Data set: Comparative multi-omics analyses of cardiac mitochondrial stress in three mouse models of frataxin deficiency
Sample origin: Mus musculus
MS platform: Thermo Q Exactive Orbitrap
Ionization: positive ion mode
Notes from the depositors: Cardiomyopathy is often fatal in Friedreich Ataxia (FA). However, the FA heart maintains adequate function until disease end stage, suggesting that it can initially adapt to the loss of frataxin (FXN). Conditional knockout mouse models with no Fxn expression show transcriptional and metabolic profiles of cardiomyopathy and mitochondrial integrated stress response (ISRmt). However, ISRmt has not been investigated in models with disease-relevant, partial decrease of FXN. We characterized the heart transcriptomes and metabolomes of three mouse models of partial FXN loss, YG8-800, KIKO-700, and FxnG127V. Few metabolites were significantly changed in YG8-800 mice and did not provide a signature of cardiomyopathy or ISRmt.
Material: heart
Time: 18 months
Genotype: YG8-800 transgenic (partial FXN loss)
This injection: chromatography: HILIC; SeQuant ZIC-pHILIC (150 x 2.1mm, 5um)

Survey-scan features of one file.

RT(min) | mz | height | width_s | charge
10.22 | 99.055 | 8.6e4 | 12 | -
10.22 | 389.103 | 7.4e4 | 12 | -
10.22 | 400.028 | 7.2e4 | 4 | -
10.22 | 193.082 | 7.2e4 | 6 | -
10.22 | 240.096 | 5.9e4 | 10 | -
10.22 | 110.060 | 5.7e4 | 7 | -
10.22 | 531.120 | 5.4e4 | 7 | -
10.22 | 159.099 | 4.3e4 | 10 | -
10.24 | 648.062 | 1.7e5 | 6 | -
10.24 | 267.171 | 5.9e4 | 12 | -
10.24 | 146.980 | 4.6e4 | 5 | -
10.24 | 123.091 | 4.2e4 | 5 | -
10.24 | 195.088 | 4.1e4 | 6 | -
10.26 | 180.105 | 1.1e5 | 17 | -
10.26 | 107.070 | 9.9e4 | 20 | -
10.26 | 229.227 | 9.8e4 | 86 | -
10.26 | 344.090 | 9.0e4 | 6 | -
10.26 | 96.044 | 7.7e4 | 18 | -
10.26 | 164.091 | 7.5e4 | 8 | -
10.26 | 684.201 | 6.8e4 | 10 | -
10.26 | 239.138 | 6.6e4 | 13 | -
10.26 | 102.091 | 5.7e4 | 19 | -
10.26 | 211.096 | 5.5e4 | 16 | -
10.26 | 111.091 | 5.4e4 | 14 | -
10.26 | 898.088 | 5.1e4 | 8 | -
10.26 | 153.066 | 5.0e4 | 10 | -
10.26 | 163.071 | 4.2e4 | 6 | -
10.26 | 193.143 | 3.9e4 | 5 | -
10.28 | 140.010 | 1.7e5 | 8 | -
10.28 | 160.108 | 1.6e5 | 10 | -
10.28 | 610.084 | 1.2e5 | 8 | -
10.28 | 198.123 | 1.1e5 | 14 | -
10.28 | 173.021 | 1.1e5 | 7 | -
10.28 | 153.033 | 9.4e4 | 8 | -
10.28 | 758.219 | 9.4e4 | 12 | 1
10.28 | 735.098 | 8.9e4 | 7 | -
10.28 | 227.060 | 5.7e4 | 12 | -
10.28 | 622.100 | 5.6e4 | 7 | -
10.28 | 151.086 | 5.3e4 | 7 | -
10.28 | 239.127 | 5.1e4 | 7 | -
10.28 | 155.081 | 4.9e4 | 10 | -
10.28 | 191.102 | 2.8e4 | 6 | -
10.30 | 84.044 | 2.8e5 | 5 | -
10.30 | 189.123 | 2.1e5 | 8 | -
10.30 | 144.982 | 1.6e5 | 14 | -
10.30 | 186.123 | 1.1e5 | 22 | -
10.30 | 98.984 | 9.5e4 | 6 | -
10.30 | 172.116 | 8.5e4 | 12 | -
10.30 | 261.119 | 2.9e4 | 7 | -
10.32 | 162.076 | 1.3e5 | 10 | -
10.32 | 92.016 | 1.3e5 | 7 | -
10.32 | 228.232 | 8.8e4 | 13 | -
10.32 | 322.106 | 7.3e4 | 6 | -
10.32 | 103.086 | 7.3e4 | 16 | -
10.32 | 304.175 | 7.1e4 | 11 | -
10.32 | 372.072 | 7.0e4 | 6 | -
10.32 | 354.284 | 6.9e4 | 31 | -
10.32 | 393.125 | 6.4e4 | 6 | -
10.32 | 163.075 | 6.1e4 | 5 | -
10.32 | 860.113 | 3.5e4 | 6 | -
10.34 | 235.041 | 2.9e5 | 10 | -
10.34 | 112.023 | 1.9e5 | 8 | -
10.34 | 249.110 | 1.0e5 | 6 | -
10.34 | 389.344 | 8.0e4 | 12 | -
10.34 | 171.138 | 7.9e4 | 7 | -
10.36 | 126.039 | 4.2e5 | 4 | -
10.36 | 125.985 | 3.1e5 | 4 | -
10.36 | 126.060 | 2.4e5 | 6 | -
10.36 | 485.070 | 1.8e5 | 12 | -
10.36 | 956.641 | 1.6e5 | 5 | -
10.36 | 215.157 | 1.2e5 | 12 | -
10.36 | 327.007 | 1.0e5 | 10 | -
10.36 | 124.039 | 9.2e4 | 8 | -
10.36 | 314.032 | 4.0e4 | 7 | -
10.38 | 698.099 | 3.1e5 | 6 | 2
10.38 | 126.002 | 2.4e5 | 8 | -
10.38 | 126.042 | 1.9e5 | 11 | -
10.38 | 202.122 | 1.9e5 | 68 | -
10.38 | 831.627 | 1.6e5 | 8 | -
10.38 | 255.027 | 1.5e5 | 7 | -
10.38 | 273.018 | 1.4e5 | 9 | -
10.38 | 190.107 | 1.3e5 | 9 | -
10.38 | 144.048 | 1.3e5 | 5 | -
10.40 | 168.045 | 2.6e5 | 7 | -
10.40 | 130.022 | 2.4e5 | 13 | -
10.40 | 759.607 | 2.2e5 | 4 | -
10.40 | 219.097 | 2.2e5 | 12 | -
10.40 | 948.129 | 1.8e5 | 8 | -
10.40 | 189.030 | 1.6e5 | 21 | -
10.40 | 110.007 | 1.5e5 | 7 | -
10.40 | 318.129 | 1.3e5 | 14 | -
10.42 | 149.038 | 3.2e5 | 12 | -
10.42 | 630.073 | 2.4e5 | 5 | -
10.42 | 128.012 | 2.3e5 | 13 | -
10.42 | 225.123 | 2.0e5 | 8 | -
10.42 | 688.588 | 2.0e5 | 5 | -
10.42 | 234.097 | 8.7e4 | 13 | -
10.42 | 230.044 | 8.6e4 | 13 | -
10.42 | 955.642 | 8.1e4 | 9 | -
10.42 | 768.622 | 7.7e4 | 6 | -
